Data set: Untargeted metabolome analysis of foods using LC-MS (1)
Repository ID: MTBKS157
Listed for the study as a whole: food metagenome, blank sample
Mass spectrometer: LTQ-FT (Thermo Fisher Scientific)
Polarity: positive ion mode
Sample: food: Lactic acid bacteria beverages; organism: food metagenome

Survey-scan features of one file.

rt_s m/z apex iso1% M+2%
2272 717.341 2.0e4 - -
2276 682.327 8.5e4 75 -
2276 690.309 7.6e4 80 -
2276 991.499 5.3e4 - -
2276 843.093 3.1e4 - -
2276 562.070 2.1e4 - -
2276 677.334 2.1e4 - -
2276 612.644 2.1e4 - -
2276 689.805 1.9e4 - -
2276 682.996 1.4e4 - -
2276 520.715 1.1e4 - -
2280 695.998 2.5e4 161 -
2280 893.439 2.5e4 - -
2280 893.928 2.5e4 - -
2280 637.788 1.7e4 - -
2280 1135.821 1.1e4 - -
2280 664.138 8.8e3 - -
2284 920.433 5.1e4 - -
2284 763.032 1.5e4 182 -
2289 730.890 8.9e4 - -
2289 613.694 1.3e4 - -
2293 894.445 5.5e4 - -
2293 623.319 5.3e4 - -
2293 623.651 2.5e4 - -
2293 833.895 1.6e4 - -
2293 642.650 1.5e4 - -
2293 628.988 1.3e4 165 -
2298 1096.552 8.5e4 - -
2298 410.724 8.0e4 - -
2298 637.982 2.7e4 - -
2298 557.255 2.5e4 - -
2303 527.759 8.4e4 47 -
2303 635.806 1.5e4 - -
2303 667.662 1.4e4 - -
2303 287.222 9.3e3 - -
2308 659.863 2.7e4 - -
2308 172.169 7.4e3 - -
2313 564.277 4.8e4 - -
2313 612.312 4.2e4 - -
2313 518.834 9.4e3 - -
2318 636.285 1.5e4 - -
2318 673.219 1.5e4 - -
2323 799.034 4.9e4 - -
2323 667.327 4.1e4 - -
2323 776.840 2.9e4 - -
2323 561.192 1.5e4 - -
2323 1120.625 1.4e4 - -
2323 800.026 7.4e3 - -
2327 892.461 5.8e4 50 -
2327 514.950 3.6e4 - -
2327 561.270 2.6e4 - -
2327 266.233 9.2e3 - -
2333 750.198 1.7e4 - -
2338 630.302 4.4e4 - -
2338 676.335 2.4e4 168 -
2338 693.327 2.2e4 - -
2338 801.410 1.6e4 - -
2338 959.681 1.4e4 - -
2338 878.434 8.0e3 - -
2338 360.151 6.8e3 - -
2348 991.493 4.4e4 113 -
2348 596.281 1.8e4 - -
2348 967.411 1.6e4 - -
2348 992.989 1.6e4 - -
2348 554.784 1.2e4 - -
2353 980.490 2.6e4 - -
2353 662.998 1.4e4 - -
2353 297.118 6.5e3 - -
2358 532.286 8.8e4 32 -
2358 716.844 5.3e4 95 -
2358 343.126 1.1e4 - -
2364 550.643 8.0e4 - -
2364 499.761 6.5e4 - -
2364 998.514 6.1e4 - -
2364 321.144 5.8e4 - -
2364 929.439 2.4e4 - -
2368 697.878 8.0e4 - -
2378 758.701 4.5e4 - -
2378 731.022 1.1e4 - -
2384 635.818 1.9e4 - -
2384 1016.462 1.4e4 - -
2384 745.335 8.5e3 - -
2384 385.091 7.5e3 - -
2389 758.367 7.7e4 - -
2389 540.339 4.2e4 30 -
2389 1052.462 2.0e4 - -
2389 613.692 9.2e3 - -
2393 1124.099 1.5e4 - -
2393 102.091 6.8e3 - -
2398 690.664 2.4e4 102 -
2398 506.213 2.1e4 - -
2398 562.510 7.6e3 - -
2403 949.962 2.9e4 - -
2403 839.421 1.9e4 - -
2403 360.153 5.5e3 - -
2408 570.795 8.3e4 70 -
2408 838.415 6.9e4 79 -
2408 554.793 4.7e4 - -
2408 723.360 2.7e4 89 -
2408 576.232 2.4e4 - -
